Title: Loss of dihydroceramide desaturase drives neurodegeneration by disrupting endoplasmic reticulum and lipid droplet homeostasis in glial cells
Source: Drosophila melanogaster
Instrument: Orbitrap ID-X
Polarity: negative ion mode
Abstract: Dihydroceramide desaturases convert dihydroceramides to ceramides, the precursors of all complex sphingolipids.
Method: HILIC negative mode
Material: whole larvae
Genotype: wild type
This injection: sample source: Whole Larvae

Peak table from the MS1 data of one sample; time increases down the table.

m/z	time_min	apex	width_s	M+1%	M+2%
230.530	9.00	1.3e5	8	2	-
91.030	9.00	2.7e4	5	-	-
135.945	9.00	2.0e4	43	-	-
157.052	9.00	1.7e4	7	-	-
98.025	9.01	2.6e4	4	-	-
88.040	9.03	1.2e5	34	-	-
178.051	9.04	1.0e5	10	-	-
141.021	9.04	3.1e4	6	-	-
119.025	9.04	2.8e4	8	-	-
100.986	9.05	1.8e4	19	-	-
90.010	9.06	2.6e4	11	-	-
180.067	9.06	1.3e4	55	-	-
116.035	9.07	1.7e4	2	6	-
119.025	9.08	2.4e4	4	-	-
307.151	9.09	1.4e5	12	9	1
157.052	9.09	1.7e4	10	-	-
88.041	9.11	9.8e4	4	-	-
119.025	9.11	2.7e4	13	-	-
178.051	9.15	9.8e4	3	-	-
91.030	9.16	2.7e4	9	-	-
101.024	9.16	1.5e4	44	-	-
178.051	9.18	9.4e4	3	-	-
97.041	9.19	3.3e4	6	-	-
113.036	9.19	1.9e4	6	-	-
166.054	9.19	1.3e4	10	-	-
141.021	9.21	2.7e4	6	-	-
90.010	9.22	2.7e4	10	-	-
88.041	9.25	1.0e5	5	-	-
112.052	9.25	4.4e4	4	-	-
91.030	9.25	2.8e4	5	-	-
121.041	9.25	1.7e4	65	-	-
132.020	9.27	1.2e4	64	-	-
91.030	9.29	2.9e4	6	-	-
113.036	9.30	2.1e4	12	-	-
178.051	9.31	9.9e4	11	5	-
119.025	9.31	2.7e4	8	-	-
116.035	9.31	2.0e4	17	-	-
116.929	9.32	1.6e4	13	-	-
93.001	9.33	3.0e4	8	-	-
196.939	9.38	4.0e4	8	-	-
166.054	9.38	1.3e4	95	-	-
90.010	9.39	2.6e4	7	-	-
119.025	9.42	2.6e4	5	-	-
119.025	9.45	2.7e4	6	-	-
116.929	9.45	2.1e4	17	-	-
103.040	9.45	2.0e4	14	-	-
90.010	9.51	2.8e4	3	-	-
96.960	9.54	5.0e4	77	-	-
196.939	9.55	4.0e4	9	-	-
116.072	9.55	2.2e4	11	-	-
234.924	9.55	1.7e4	94	-	-
128.035	9.59	1.1e5	7	-	-
112.052	9.59	4.8e4	26	-	-
74.025	9.59	2.6e4	6	-	-
91.030	9.60	2.8e4	12	-	-
90.010	9.60	2.7e4	6	-	-
123.902	9.60	1.7e4	41	-	-
135.045	9.61	3.2e4	22	-	-
119.025	9.62	2.7e4	7	-	-
86.975	9.62	1.5e4	6	-	-
113.036	9.64	1.9e4	10	-	-
103.040	9.66	2.1e4	3	-	-
116.035	9.67	2.0e4	8	7	-
157.052	9.67	1.9e4	4	-	-
103.040	9.70	2.3e4	5	-	-
116.035	9.72	2.1e4	3	-	-
128.035	9.73	1.1e5	8	-	-
90.010	9.73	2.8e4	18	-	-
134.047	9.73	1.9e4	60	-	-
82.030	9.73	1.5e4	5	-	-
118.051	9.75	1.4e4	13	-	-
95.980	9.75	1.3e4	71	-	-
86.975	9.75	1.3e4	3	-	-
119.025	9.76	2.6e4	4	-	-
82.030	9.76	1.6e4	3	-	-
196.939	9.77	4.2e4	8	-	-
119.025	9.77	2.7e4	11	-	-
111.020	9.77	1.2e4	21	-	-
100.986	9.78	2.1e4	25	-	-
103.040	9.78	2.1e4	10	-	-
116.035	9.78	2.0e4	18	-	-
118.051	9.78	1.4e4	8	-	-
74.025	9.79	2.4e4	4	-	-
88.988	9.80	1.3e4	34	-	-
91.022	9.81	1.2e5	37	-	-
178.051	9.81	1.0e5	10	-	-
91.030	9.81	2.9e4	13	-	-
112.986	9.81	2.0e4	82	-	-
157.052	9.82	1.9e4	10	-	-
86.975	9.82	1.4e4	6	-	-
116.072	9.84	2.2e4	58	-	-
83.025	9.85	3.8e4	3	-	-
74.025	9.85	2.7e4	8	-	-
91.022	9.86	1.1e5	5	-	-
135.045	9.86	3.2e4	17	-	-
91.030	9.86	2.9e4	14	-	-
196.939	9.87	4.0e4	4	-	-
100.986	9.87	2.2e4	5	-	-
121.041	9.87	1.8e4	25	-	-
97.041	9.88	3.9e4	3	-	-
82.030	9.88	1.5e4	9	-	-
178.051	9.89	1.0e5	8	-	-
112.052	9.89	4.7e4	7	-	-
91.022	9.90	1.2e5	3	-	-
103.040	9.90	2.1e4	4	-	-
86.975	9.90	1.3e4	6	-	-
157.052	9.91	1.8e4	13	-	-
113.036	9.92	2.2e4	15	-	-
119.025	9.93	2.8e4	8	-	-
128.035	9.97	1.0e5	6	-	-
112.052	9.98	4.5e4	6	-	-
103.040	9.98	2.1e4	3	-	-
90.010	10.02	2.8e4	10	-	-
119.025	10.02	2.6e4	4	-	-
91.022	10.05	1.2e5	3	-	-
88.041	10.05	9.9e4	3	-	-
178.051	10.05	9.9e4	9	4	-
121.041	10.05	1.7e4	4	-	-
86.975	10.06	1.3e4	20	-	-
91.022	10.08	1.2e5	11	-	-
196.939	10.08	3.7e4	4	-	-
103.040	10.08	2.2e4	6	-	-
118.051	10.08	1.6e4	13	-	-
90.010	10.12	2.8e4	3	-	-
112.052	10.13	4.9e4	12	-	-
135.045	10.13	3.1e4	18	-	-
113.036	10.13	2.3e4	11	-	-
116.035	10.14	2.1e4	26	-	-
157.052	10.14	2.0e4	9	-	-
82.030	10.14	1.7e4	19	-	-
178.051	10.15	9.7e4	3	-	-
134.047	10.15	2.0e4	21	-	-
119.025	10.17	2.5e4	4	-	-
113.036	10.18	2.2e4	7	-	-
159.114	10.20	1.3e4	11	-	-
167.021	10.21	9.7e4	3	3	-
180.067	10.21	5.3e4	2	-	-
147.030	10.21	3.8e4	2	-	-
123.902	10.21	3.1e4	59	-	-
119.025	10.21	2.9e4	3	-	-
115.004	10.21	1.7e4	2	-	-
96.970	10.22	6.0e4	3	-	-
90.010	10.22	4.1e4	11	-	-
141.021	10.22	3.4e4	4	-	-
91.030	10.22	2.8e4	4	-	-
111.009	10.22	2.4e4	9	-	-
103.040	10.22	2.3e4	13	-	-
113.036	10.22	2.1e4	2	-	-
118.051	10.22	1.5e4	10	-	-
121.041	10.26	2.0e4	59	-	-
128.035	10.27	1.2e5	20	-	-
202.079	10.27	1.1e5	72	-	-
260.033	10.27	9.6e4	5	7	-
180.067	10.27	8.1e4	4	9	-
114.056	10.27	7.5e4	9	-	-
112.052	10.27	5.2e4	20	-	-
115.004	10.27	3.9e4	4	-	-
167.021	10.27	3.9e4	4	-	-
141.021	10.27	3.8e4	5	-	-
74.025	10.27	3.6e4	14	-	-
91.030	10.27	3.4e4	5	-	-
119.025	10.27	3.3e4	10	-	-
78.959	10.27	3.2e4	7	-	-
98.025	10.27	3.1e4	3	6	-
259.023	10.27	2.7e4	4	-	-
157.052	10.27	2.3e4	9	-	-
401.130	10.27	2.2e4	2	14	-
117.019	10.27	2.1e4	65	-	-
192.023	10.27	1.8e4	8	-	-
87.009	10.27	1.5e4	56	-	-
145.062	10.27	1.4e4	4	-	-
129.019	10.27	1.3e4	10	-	-
92.025	10.27	1.2e4	11	-	-
178.051	10.28	1.0e5	4	4	-
101.024	10.28	1.7e4	54	-	-
128.035	10.31	9.1e4	4	-	-
178.051	10.34	9.5e4	4	-	-
114.056	10.34	6.0e4	3	-	-
86.975	10.34	1.2e4	3	-	-
91.022	10.36	1.1e5	3	-	-
141.021	10.36	2.9e4	8	-	-
91.030	10.37	3.0e4	4	-	-
96.960	10.38	2.9e4	4	-	-
157.052	10.39	2.0e4	3	-	-
96.960	10.40	3.7e4	29	-	-
91.022	10.41	1.2e5	7	-	-
112.986	10.42	1.9e4	3	-	-
82.030	10.42	1.6e4	10	-	-
135.045	10.43	3.1e4	12	-	-
91.030	10.43	2.9e4	4	-	-
90.010	10.43	2.7e4	10	-	-
103.040	10.43	2.4e4	7	-	-
100.986	10.43	2.2e4	10	-	-
141.021	10.44	3.0e4	5	-	-
114.056	10.46	5.8e4	3	-	-
341.108	10.47	4.6e4	4	-	-
116.929	10.47	1.4e4	22	-	-
178.051	10.48	1.0e5	10	-	-
112.986	10.48	1.9e4	22	-	-
116.035	10.50	2.0e4	6	-	-
